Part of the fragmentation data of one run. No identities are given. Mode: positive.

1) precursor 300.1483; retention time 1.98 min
- DOMINANT: 85.0277,129.0516,145.0520,147.0664,165.0805,247.0757
- INTERMEDIATE: 87.0506,95.0744,97.0338,102.0893,111.0462,111.0590,121.0586,122.0716,127.0400,128.0728,129.0652,130.0578,136.0630,147.0807,148.0700,163.0616,177.0649,180.0843,181.0717,186.9252,206.1220,211.0589,211.1093,228.9638,230.0561,238.0797,239.1082,246.1015,247.1232,284.9235

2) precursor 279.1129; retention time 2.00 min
- DOMINANT: 135.9445,136.9535,149.0233,153.0651,153.9538,158.9741,176.9862,194.9962,219.0567,220.0609,236.0352
- INTERMEDIATE: 84.0420,118.9459,118.9768,121.0289,128.0612,130.0464,132.9923,134.9582,135.0542,136.0376,148.9891,154.0796,163.9797,167.0303,171.0351,173.0486,177.0114,178.9974,197.0107,204.0060,205.0168,219.0777,221.0299,221.0660,238.0484

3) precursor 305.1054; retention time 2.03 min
- DOMINANT: 88.0418,95.0520,99.0909,105.0430,106.0668,113.0586,130.0561,130.0648,134.9760,137.9588,143.0338,143.1125,144.0315,146.0595,147.0176,149.0253,162.0740,162.9659,163.0401,175.9991,177.0873,182.0462,191.0774,198.1716,225.0291,227.1306,228.0936,233.0938,243.0515,246.1591,248.0987,249.1995,258.1103,259.0827,266.1053,291.0752

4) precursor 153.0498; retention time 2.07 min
- DOMINANT: 110.0339,136.0121
- INTERMEDIATE: 93.0567,110.0465,111.0313,118.9660,119.9514,128.0476,135.0329,136.0506,137.0165
- MINOR: 93.0685,98.9827,113.1205,138.9026

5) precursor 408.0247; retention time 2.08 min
- DOMINANT: 162.9685,190.9635,207.9672,225.9781,290.9783,307.9819,325.9955
- INTERMEDIATE: 126.9568,138.9700,148.9746,161.9626,172.9600,175.0915,177.9521,179.9690,188.9125,190.9843,199.0151,202.9911,205.9514,205.9701,208.0341,221.0927,226.9783,268.0209,289.9672,289.9793,291.0099,308.9861,309.9886,309.9984,325.9600,326.0164,326.0427,350.0060,376.0880

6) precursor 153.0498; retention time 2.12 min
- DOMINANT: 110.0357
- INTERMEDIATE: 136.0149,137.0174

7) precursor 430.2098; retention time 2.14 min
- DOMINANT: 120.0435,137.0706,266.1122
- INTERMEDIATE: 92.0457,114.0652,136.0202,136.0541,136.0640,138.0649,140.9725,153.0380,175.0884,179.0565,184.9567,185.0983,186.0567,187.9752,203.0932,205.0509,237.0297,248.1062,250.1307,266.0054,267.1126,270.0806,294.1258,309.0446,318.0063,331.0288,348.0695,358.0287,369.2379,369.9825,383.0759,427.1891,428.0454

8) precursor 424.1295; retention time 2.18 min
- DOMINANT: 192.0327,259.0380,260.0386,277.0474,295.0591,349.0668
- INTERMEDIATE: 84.0426,86.0071,114.0013,130.0479,140.0176,156.0112,162.0223,174.0192,186.0228,189.0331,214.0171,232.0252,241.0260,259.0593,260.0192,278.0328,296.0602,297.0566,331.0587,351.0657,382.1925
- MINOR: 128.0163,138.0010,143.0235,156.9973,171.0229,190.0148,193.0374,215.0197

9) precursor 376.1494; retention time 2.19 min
- DOMINANT: 158.0711,184.0497,247.0801,358.1115
- INTERMEDIATE: 87.0264,95.0848,128.0371,129.0350,134.0545,141.0490,142.0532,143.0470,146.0614,146.0780,156.0572,159.0588,162.0779,166.0484,185.0574,198.0673,201.0811,203.0939,228.0913,230.0543,231.0660,248.0698,248.0830,252.0495,267.0926,298.1008,313.0855,313.0988,314.1252,330.2299,332.1343,350.7751

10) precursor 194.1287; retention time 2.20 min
- DOMINANT: 77.0392,107.0505,122.1020,133.9446,135.0437,136.0541,136.9573
- INTERMEDIATE: 107.9163,108.0515,124.9997,138.0649,147.0528,161.9766

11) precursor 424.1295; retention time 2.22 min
- DOMINANT: 156.0119,192.0329,214.0165,259.0386,277.0495,295.0588,349.0716
- INTERMEDIATE: 84.0451,85.0107,114.0002,116.0178,128.0156,162.0234,174.0231,186.0226,192.0574,232.0244,241.0271,259.0576,260.0197,260.0453,278.0332,296.0620,350.0718,361.0704,407.0739
- MINOR: 86.0061,189.0316,277.0698,279.0401,297.0557

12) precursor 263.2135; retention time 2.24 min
- DOMINANT: 86.0959,132.1015
- INTERMEDIATE: 87.1006,125.0015,150.0530,157.0676,173.0989,176.9841,178.9955,201.0872
- MINOR: 84.9609,108.9572,112.0874,114.9481,120.9612,133.1185,143.0649,163.0753,178.9787,185.0900,194.9865,195.0720,214.1078,214.1279,258.0218

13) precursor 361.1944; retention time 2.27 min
- DOMINANT: 84.0498,119.0511,136.0746,182.0802,187.1064,223.0706,226.8916,241.0825,326.1182,343.1604,344.1371,344.1574
- INTERMEDIATE: 83.0597,84.0420,85.0498,91.0518,93.0449,95.0490,123.0426,124.0414,124.0753,125.9600,165.0577,165.0715,177.0771,184.9526,187.1199,217.9440,224.0780,226.9114,240.1035,241.0390,243.9496,249.1439,256.0437,329.1154

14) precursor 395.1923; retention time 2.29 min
- DOMINANT: 84.0434,159.0748,182.0866,198.0746,203.0806,245.1177,311.1242,359.1444
- INTERMEDIATE: 95.0505,97.0247,116.0504,119.0695,123.0494,130.0526,131.9730,133.0585,134.0616,155.0844,162.0993,163.0773,165.0557,166.0583,187.1010,208.0628,210.0616,234.0718,250.0726,266.0828,276.9312,276.9821,291.9351,295.1243,336.0387,350.1733,352.9863,353.0438

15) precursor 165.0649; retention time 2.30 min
- DOMINANT: 91.0553,95.0490,119.0495,123.0434
- INTERMEDIATE: 96.0520,103.0511,107.0646,120.0537,124.0483,147.0458
- MINOR: 81.0344

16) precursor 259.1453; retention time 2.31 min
- DOMINANT: 84.0807,195.1133,213.1246
- INTERMEDIATE: 168.1018,214.1269
- MINOR: 114.0546,196.1125

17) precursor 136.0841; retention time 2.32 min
- DOMINANT: 91.0543
- INTERMEDIATE: 92.0587,107.0506,118.0632,119.0491
- MINOR: 94.0417,109.0654

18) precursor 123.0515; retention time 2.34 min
- DOMINANT: 95.0493
- INTERMEDIATE: 81.0319,96.0529
- MINOR: 80.0503,94.0428,94.0636,103.0692

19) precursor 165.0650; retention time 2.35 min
- DOMINANT: 95.0491,119.0495,123.0437
- INTERMEDIATE: 91.0539,91.0564,103.0571,109.0686,120.0504,124.0480
- MINOR: 137.0562,147.0410

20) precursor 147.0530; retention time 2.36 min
- DOMINANT: 91.0555,119.0498
- INTERMEDIATE: 85.0795,92.0581,92.0676,118.0361,119.0610,120.0554,120.0839

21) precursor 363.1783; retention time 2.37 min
- DOMINANT: 136.0757,165.0548,182.0818
- INTERMEDIATE: 91.0542,95.0481,119.0497,123.0449,147.0445,183.0861
- MINOR: 137.0794,166.0574

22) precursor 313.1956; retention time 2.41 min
- DOMINANT: 91.0538,123.0434,132.1016,136.0760,165.0537,182.0811
- INTERMEDIATE: 86.0958,95.0505,119.0464,119.0619,137.0796,165.0685,166.0591,183.0856
- MINOR: 124.0567,167.0615

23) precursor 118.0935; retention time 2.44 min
- DOMINANT: 91.0534,92.0552,111.9756
- INTERMEDIATE: 72.0732,90.9876

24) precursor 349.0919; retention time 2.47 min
- DOMINANT: 99.0589,136.0619,137.0523,153.0059,172.0090,173.0909,184.0626,200.0531,233.0401,235.0659,254.0951,261.0230
- INTERMEDIATE: 83.9200,84.9750,96.8680,102.0723,102.1001,126.0339,182.1052,188.9209,192.0266,210.0837,220.1053,240.0086,247.0317,263.9919,281.0812,283.8857,294.8850,337.0441,347.0436

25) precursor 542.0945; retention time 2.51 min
- DOMINANT: 113.0351,148.1129,186.9566,202.9715,225.9645,230.0422,238.9738,243.9754,244.9841,245.0316,256.9848,257.9898,269.9743,275.9930,279.9827,280.0030,285.9936,295.9848,297.9915,315.9994,317.0006,411.0405,428.0231,430.0341,448.0429
- INTERMEDIATE: 162.9620,194.9908,203.9788,212.9669,218.9871,244.9727,248.9796,258.0021,268.9949,368.0124,371.0109

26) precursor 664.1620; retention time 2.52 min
- DOMINANT: 136.0633,232.0834,348.0684,428.0359,524.0507,524.0657,542.0611,542.0803
- INTERMEDIATE: 113.0424,120.0856,136.0934,137.0657,161.9571,216.0273,245.0747,250.0944,284.0430,297.1079,303.8932,330.0630,331.0010,342.8783,349.0713,349.4146,367.0468,404.9861,422.1228,425.1034,445.5241,479.1119,513.2923,524.0903,525.0605,543.0580,562.1210,571.4581

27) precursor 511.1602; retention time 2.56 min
- DOMINANT: 267.0547
- INTERMEDIATE: 121.0791,135.0169,152.0587,155.0482,161.1088,168.0666,176.0536,205.9682,212.9871,213.9040,220.9828,222.0765,226.0222,228.9383,241.0295,245.0891,251.0759,268.0692,273.1080,276.9541,308.0786,315.9254,352.1584,356.1311,365.1108,383.1508,393.0697,398.9307,406.0836,416.8304,449.9099,451.9058,464.8548,491.0946,495.1127

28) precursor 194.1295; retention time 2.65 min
- DOMINANT: 84.0442,107.0498,135.0456
- INTERMEDIATE: 74.0371,86.0594,107.8988,110.0562,137.0918,138.0632,150.1131,151.0373,157.0638,169.1281,181.0573,186.9378,188.9272
- MINOR: 139.0452

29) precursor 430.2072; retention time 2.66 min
- DOMINANT: 121.0767,136.0625,234.1024,265.1205,266.1262,267.1197,346.1419,348.0694,358.1330,394.1666
- INTERMEDIATE: 98.9842,122.0614,137.0559,137.0738,138.0506,147.0009,153.0172,154.0491,176.0926,178.0665,194.0663,199.0476,223.0128,223.8915,240.0940,268.0572,268.1219,272.8551,287.9651,301.1216,306.1417,323.8875,360.1435,376.1652,378.0381,381.8066

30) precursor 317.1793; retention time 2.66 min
- DOMINANT: 144.0823,171.0932,172.0975
- INTERMEDIATE: 80.0495,87.9930,97.9543,104.0522,109.0787,118.0644,118.0777,142.0195,142.0670,145.0843,155.0749,159.1176,169.9832,172.1151,173.1070,186.1098,188.1180,188.1663,212.0542,212.1769,226.8976,231.0859,231.9290,232.0736,238.9332,251.2093,255.1186,272.1324,272.1702,275.0442,276.8726,288.9115,299.1511

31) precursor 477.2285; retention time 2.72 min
- DOMINANT: 110.0598,239.1027
- INTERMEDIATE: 84.0452,110.0706,111.0629,130.0486,222.0763,239.1222,240.1085

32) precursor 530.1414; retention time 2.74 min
- DOMINANT: 84.0799,119.0729,146.9675,175.1087,195.9700,209.9928,210.9989,213.0027,224.0032,234.0109,239.0988,239.1107,240.0086,250.0165,265.9966,267.0424,275.1051,279.0471,299.0320,307.0316,325.1174,371.1495,378.9673,401.0711,422.0587,424.1192,440.1188,446.9082,461.0670,461.0821,470.9709,486.1256,503.9748,513.0981,513.1201,515.2468

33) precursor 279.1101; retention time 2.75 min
- DOMINANT: 136.9539,149.0249,153.9570,154.9638,176.9845,219.0574
- INTERMEDIATE: 88.9664,108.0197,118.9443,119.0712,125.9595,130.9814,132.9957,135.9468,148.9897,150.0392,160.9885,162.9687,163.9759,166.9987,173.0484,178.0440,179.0025,183.0588,194.9958,196.0035,197.0118,199.9968,201.0484,203.0081,205.0146,219.0258,219.0721,236.0340,238.0512,246.0222

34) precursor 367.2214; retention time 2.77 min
- DOMINANT: 84.0822,169.1022,202.0389
- INTERMEDIATE: 121.0707,123.0902,139.0849,141.9502,150.9695,172.0532,173.0949,182.9180,186.1245,186.9357,204.1313,207.9944,209.1263,227.0199,245.1322,246.9644,251.0856,256.0020,259.9582,267.1002,271.8748,279.1469,285.0579,291.9456,302.0361,310.0324,310.0675,310.1430,315.0689,323.1248,349.1800,350.0989,350.2049

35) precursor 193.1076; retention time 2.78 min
- DOMINANT: 107.0500,135.0463
- INTERMEDIATE: 84.0518,106.9342,107.0624,107.9131,113.9916,120.0303,123.0410,125.0032,128.8578,129.0211,135.1219,136.0541,136.8678,138.0506,140.9052,150.0118,159.0886,160.8524,166.9453,173.0365
- MINOR: 121.0101

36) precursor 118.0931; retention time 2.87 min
- DOMINANT: 86.4362,91.0519,108.0611

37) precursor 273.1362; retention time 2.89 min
- DOMINANT: 108.0563,112.0955,132.9950,145.0161,146.0466,146.9731,175.1452,176.9835,190.9928,191.0026,194.9994,201.0656,210.0749,213.0865,214.0693,230.1351,241.0843,256.0903
- INTERMEDIATE: 117.9663,129.9793,134.9582,136.9538,139.0867,143.0924,156.9948,159.0307,170.0850,170.1030,192.9994,195.0806,202.9956,209.8886,215.0811,226.0729,232.0596,236.1044

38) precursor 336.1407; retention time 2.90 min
- DOMINANT: 84.0441,91.0519,116.0468,117.0594,118.0638,120.0437,130.0474,145.0535,146.0620,146.0887,161.0710,162.0643,190.0517,191.0557,201.1112,207.0802,212.0849,219.9260
- INTERMEDIATE: 92.0508,121.0757,131.0005,133.0727,136.0613,148.0850,157.0370,164.0915,191.0859,202.0980,213.1681,224.0955,254.8888,261.9687,278.9193,290.1410,290.8742,293.9185

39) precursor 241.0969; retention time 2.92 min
- DOMINANT: 84.0434,91.0519,107.9036,110.0594,113.9622,115.0204,118.9409,128.0700,129.1151,130.0554,130.0648,131.0566,133.0020,134.9565,137.0810,142.9405,157.0907,159.9451,159.9668,162.9659,163.0539,165.0322,167.0778,168.9748,176.0773,180.0741,182.0949,183.0878,185.9867,196.0933,196.8185,201.0938,202.0044,217.9915,223.0746

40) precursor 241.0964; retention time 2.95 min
- DOMINANT: 81.0753,84.0477,84.0841,91.0533,94.0651,110.0610,113.0326,113.9818,114.9465,120.9545,121.0774,130.0474,131.9772,141.9612,146.0596,148.0961,151.0956,153.9579,157.9880,159.9732,163.0382,170.9106,173.9863,177.0853,181.0882,188.9504,193.0973,195.0015,196.0033,196.0954,202.0175,202.9258,203.9279,206.9339,210.9878,239.0870
